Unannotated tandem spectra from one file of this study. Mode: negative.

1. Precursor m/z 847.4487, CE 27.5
61.9884 100% / 63.9926 3% / 125.0973 3% / 209.1184 4% / 281.1756 4% / 305.1770 5% / 309.2073 5% / 784.5256 4% / 829.4442 3% / 847.4572 4%

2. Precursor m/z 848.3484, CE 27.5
61.9884 100%

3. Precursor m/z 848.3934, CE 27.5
61.9883 100%

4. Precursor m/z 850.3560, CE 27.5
122.0251 3% / 134.0251 3% / 150.0199 9% / 214.0513 5% / 225.0432 2% / 241.0382 8% / 242.0460 39% / 286.0359 100% / 318.0619 54% / 398.0189 59%

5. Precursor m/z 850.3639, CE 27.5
61.9883 100%

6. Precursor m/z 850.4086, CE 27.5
61.9883 100%

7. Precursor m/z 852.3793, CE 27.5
61.9884 100%

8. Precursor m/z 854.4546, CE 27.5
61.9883 100%

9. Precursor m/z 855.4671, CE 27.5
61.9883 32% / 197.1186 19% / 209.1183 57% / 277.2169 78% / 305.1766 100% / 323.1848 20% / 541.2651 40% / 801.4785 100% / 819.4917 31% / 855.4579 16%

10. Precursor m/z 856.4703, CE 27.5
61.9883 100%

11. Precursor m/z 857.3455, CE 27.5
85.0295 5% / 93.0347 3% / 191.0562 100% / 192.0596 2% / 337.0930 26%

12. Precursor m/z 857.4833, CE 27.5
61.9884 23% / 209.1181 11% / 253.0923 12% / 277.2176 100% / 307.1917 41% / 325.2018 21% / 543.2813 13% / 803.4980 46% / 821.5063 11% / 857.4825 28%

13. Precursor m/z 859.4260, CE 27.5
61.9884 58% / 209.1187 100% / 281.1759 71% / 305.1770 67% / 307.1914 22% / 323.1861 20% / 541.2655 57% / 805.4398 87% / 823.4455 34% / 859.4246 18%

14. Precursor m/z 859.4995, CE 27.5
61.9884 100% / 69.9315 60% / 103.0149 66% / 199.1339 27% / 235.0817 38% / 253.0916 49% / 277.2183 99% / 309.2066 33% / 327.2183 96% / 859.5001 44%

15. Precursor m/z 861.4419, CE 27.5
61.9883 100% / 209.1188 10% / 253.0932 9% / 279.1600 8% / 281.1767 16% / 307.1919 19% / 309.2075 18% / 325.2022 8% / 807.4534 12% / 861.4422 14%

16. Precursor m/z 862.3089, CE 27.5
61.9884 100% / 116.9283 24% / 121.0297 73% / 171.1026 50% / 291.1965 35% / 309.2073 43% / 397.1288 24% / 586.9083 29% / 621.4208 23% / 844.9984 25%

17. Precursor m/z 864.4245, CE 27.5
61.9884 100%

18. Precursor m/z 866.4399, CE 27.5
61.9883 100%

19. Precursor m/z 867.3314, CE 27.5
229.0982 6% / 243.1141 10% / 257.0933 24% / 259.1089 10% / 272.1169 15% / 275.1039 12% / 290.1274 11% / 334.1173 6% / 349.1406 100% / 350.1438 5%

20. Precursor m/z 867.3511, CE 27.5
121.0297 4% / 149.0246 29% / 152.0119 4% / 163.0402 5% / 164.0481 30% / 179.0715 9% / 193.0143 13% / 208.0378 39% / 223.0613 100% / 385.1141 30%

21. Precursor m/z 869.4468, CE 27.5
61.9884 93% / 96.9603 16% / 141.0175 14% / 209.1176 15% / 253.0928 16% / 287.1647 22% / 291.1962 43% / 305.1765 100% / 309.2071 78% / 869.4547 52%

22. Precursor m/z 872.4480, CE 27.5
79.9575 8% / 95.9525 2% / 96.9602 4% / 406.2058 100% / 407.2090 5%

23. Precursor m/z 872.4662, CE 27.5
61.9884 100%

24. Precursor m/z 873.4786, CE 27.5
61.9884 9% / 253.0925 5% / 289.1808 5% / 291.1969 36% / 307.1912 6% / 309.2075 100% / 310.2116 5% / 545.2974 19% / 837.5001 15% / 873.4783 12%

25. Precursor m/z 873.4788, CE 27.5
61.9884 17% / 116.9288 21% / 197.1183 10% / 209.1192 9% / 253.0928 9% / 291.1969 25% / 293.2127 10% / 309.2071 100% / 545.2972 15% / 873.4776 22%

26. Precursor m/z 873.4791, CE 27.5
61.9884 10% / 253.0933 6% / 291.1972 25% / 307.1904 7% / 309.2075 100% / 310.2108 7% / 545.2972 31% / 819.4835 6% / 837.4992 23% / 873.4769 9%

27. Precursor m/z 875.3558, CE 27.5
67.0190 3% / 85.0296 4% / 87.0088 5% / 93.0347 20% / 111.0453 3% / 119.0503 6% / 163.0403 6% / 173.0457 9% / 191.0563 100% / 337.0931 41%

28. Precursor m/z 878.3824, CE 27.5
169.0660 7% / 197.0608 100% / 198.0639 3% / 255.1265 98% / 256.1296 4% / 270.1500 46% / 314.1399 87% / 315.1432 4% / 340.1551 2%

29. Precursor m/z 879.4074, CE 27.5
61.9883 100% / 261.1504 25% / 281.1727 18% / 289.1791 33% / 291.1973 25% / 307.1943 20% / 309.2062 46% / 465.9208 24% / 843.4214 32% / 879.4164 30%

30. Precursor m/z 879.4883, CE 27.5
82.9543 6% / 84.0091 2% / 84.9512 12% / 85.0044 100%

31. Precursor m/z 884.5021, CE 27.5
61.9884 100%

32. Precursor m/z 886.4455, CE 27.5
61.9884 100%

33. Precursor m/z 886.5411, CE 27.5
61.9884 7% / 69.0967 6% / 103.0151 100% / 129.1036 7% / 207.1502 6% / 209.1189 5% / 242.1871 7% / 305.1756 4% / 782.5189 74% / 783.5240 6%

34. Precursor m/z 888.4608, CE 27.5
61.9883 100%

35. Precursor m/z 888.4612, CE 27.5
61.9884 100%

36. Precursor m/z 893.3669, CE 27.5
134.0376 61% / 137.0246 5% / 149.0610 18% / 178.0273 33% / 193.0508 100% / 355.1038 21%

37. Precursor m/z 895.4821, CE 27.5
103.0151 100%

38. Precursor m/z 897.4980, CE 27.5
71.0139 5% / 103.0151 100% / 171.1031 2% / 221.1183 5% / 255.2327 3% / 277.2183 3% / 397.1345 3%

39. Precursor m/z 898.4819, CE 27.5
69.9143 98% / 71.0137 48% / 158.1797 48% / 197.1186 56% / 223.1348 63% / 293.2121 100% / 320.7529 50% / 426.1594 48% / 436.8124 55% / 816.6414 53%

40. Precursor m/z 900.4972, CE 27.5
71.0139 96% / 104.0991 46% / 171.1028 100% / 229.0587 42% / 277.2188 65% / 278.2195 52% / 347.2206 44% / 397.1382 51% / 551.1424 51% / 668.5067 45%

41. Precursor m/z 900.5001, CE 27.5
197.1193 87% / 232.8935 71% / 277.2195 100% / 337.2531 64% / 608.0840 83% / 632.3582 71% / 770.0665 76%

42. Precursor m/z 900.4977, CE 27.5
71.0140 78% / 167.9871 68% / 209.1182 65% / 277.2174 100% / 397.1301 61% / 640.2477 76%

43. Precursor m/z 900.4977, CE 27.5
103.0151 72% / 116.9291 100% / 367.9946 77% / 482.8331 70% / 837.3232 79% / 841.6771 86%

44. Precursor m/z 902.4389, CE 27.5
96.9601 100% / 110.8476 58% / 122.0863 54% / 209.1178 81% / 221.2628 63% / 597.5414 69% / 609.5026 67%

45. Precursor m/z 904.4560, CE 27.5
82.9543 59% / 85.0044 53% / 116.9288 100% / 214.8297 25% / 266.7637 29% / 292.2003 32% / 309.2063 38% / 445.3363 26% / 446.3661 24% / 489.9346 26%

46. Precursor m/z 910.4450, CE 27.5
96.9603 100% / 116.0752 70% / 126.9046 86% / 206.2171 76% / 255.2659 100% / 339.3910 74% / 677.9611 97% / 829.4234 84%

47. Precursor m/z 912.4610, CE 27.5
83.0850 84% / 84.0962 67% / 116.9285 100% / 147.1024 71% / 209.1185 83% / 307.1919 94% / 341.2348 91% / 507.3209 78%

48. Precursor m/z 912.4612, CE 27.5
76.9956 66% / 87.1149 72% / 88.9880 77% / 205.1774 74% / 291.1918 72% / 430.9338 82% / 510.8577 71% / 695.7871 100% / 860.8704 78%

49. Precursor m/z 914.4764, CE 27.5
64.0583 94% / 85.9665 89% / 143.9180 100% / 277.9979 96%

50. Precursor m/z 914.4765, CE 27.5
69.0687 100% / 176.1057 14% / 186.0788 16% / 478.0754 18%

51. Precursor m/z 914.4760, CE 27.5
64.9024 61% / 70.0414 60% / 71.0139 100% / 75.0086 100% / 79.0959 58% / 97.0787 59% / 240.2391 70% / 521.5828 69% / 857.8518 77%

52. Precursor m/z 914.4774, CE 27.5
71.0139 69% / 89.0243 53% / 101.0243 52% / 111.0088 62% / 197.1189 81% / 207.1030 64% / 209.1194 49% / 307.1888 62% / 309.2063 77% / 397.1360 100%

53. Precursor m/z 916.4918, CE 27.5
140.1284 78% / 159.1665 77% / 277.8387 83% / 492.9315 100%

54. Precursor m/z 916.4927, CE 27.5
78.9588 66% / 92.9283 72% / 160.8179 88% / 233.8948 80% / 263.0522 80% / 323.8663 76% / 382.6636 83% / 398.0944 76% / 442.3787 100%

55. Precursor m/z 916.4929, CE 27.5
66.3959 38% / 92.9284 47% / 96.9602 100% / 140.5961 36% / 208.6075 40%

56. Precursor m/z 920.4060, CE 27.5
96.9599 100% / 126.8874 65% / 149.0976 73% / 235.8774 63% / 241.1725 90%

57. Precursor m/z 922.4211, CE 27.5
78.9590 48% / 85.0044 100% / 116.9283 46% / 522.1324 54%

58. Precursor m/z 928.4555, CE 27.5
103.0148 52% / 116.9288 100% / 117.0485 41% / 187.0952 39% / 353.3568 36% / 475.4247 38%

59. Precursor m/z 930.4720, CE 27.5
94.9767 45% / 103.0150 100% / 104.9511 48% / 175.0954 43% / 264.7437 51% / 349.9164 48% / 397.1378 56% / 525.1243 55% / 640.8142 47% / 898.5252 50%

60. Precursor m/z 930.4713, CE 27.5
99.1090 29% / 103.0149 100% / 209.1182 55% / 248.7851 35% / 682.2405 42%

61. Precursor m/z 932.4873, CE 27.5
336.8976 85% / 426.7927 86% / 489.5857 91% / 728.3955 100%

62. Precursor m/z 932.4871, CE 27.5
209.1185 97% / 291.1972 87% / 305.1759 100% / 748.4221 85%

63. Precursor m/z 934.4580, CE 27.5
90.9399 24% / 94.9252 56% / 96.9603 100% / 116.9288 30% / 718.4012 35%

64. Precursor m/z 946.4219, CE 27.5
89.0244 23% / 116.9289 28% / 209.1178 100% / 235.0795 24% / 277.2158 22% / 361.8517 23% / 373.1686 21% / 395.2023 22% / 397.1347 31% / 890.9792 24%

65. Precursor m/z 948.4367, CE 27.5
94.9251 69% / 96.9603 100% / 135.1071 33% / 300.6920 35% / 509.0170 41% / 807.0677 50%

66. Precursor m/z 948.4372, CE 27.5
96.9601 100% / 239.1298 31% / 305.9153 30% / 347.9365 34% / 815.0346 33%

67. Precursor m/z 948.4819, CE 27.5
116.9288 65% / 209.1186 100% / 231.2719 60% / 541.6047 61%

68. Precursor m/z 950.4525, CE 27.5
96.9601 100% / 150.8409 36% / 305.1732 36% / 932.0861 41%

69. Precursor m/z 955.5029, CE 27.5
85.0042 5% / 88.9881 3% / 96.9602 2% / 103.0151 100% / 116.9289 4% / 305.1754 3%

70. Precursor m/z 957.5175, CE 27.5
103.0151 100%

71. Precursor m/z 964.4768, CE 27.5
113.8522 54% / 136.8919 79% / 169.0877 78% / 209.1195 100% / 356.4360 67% / 416.1923 62% / 464.0133 68% / 570.4352 63%

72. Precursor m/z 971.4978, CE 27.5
103.0151 100%

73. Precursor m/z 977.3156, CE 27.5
149.0246 32% / 163.0404 6% / 164.0481 30% / 179.0715 10% / 193.0144 16% / 205.0507 13% / 208.0378 40% / 223.0613 100% / 385.1144 22% / 429.1405 38%

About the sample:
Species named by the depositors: Aconitum carmichaelii
Mass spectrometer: Q Exactive
Dataset: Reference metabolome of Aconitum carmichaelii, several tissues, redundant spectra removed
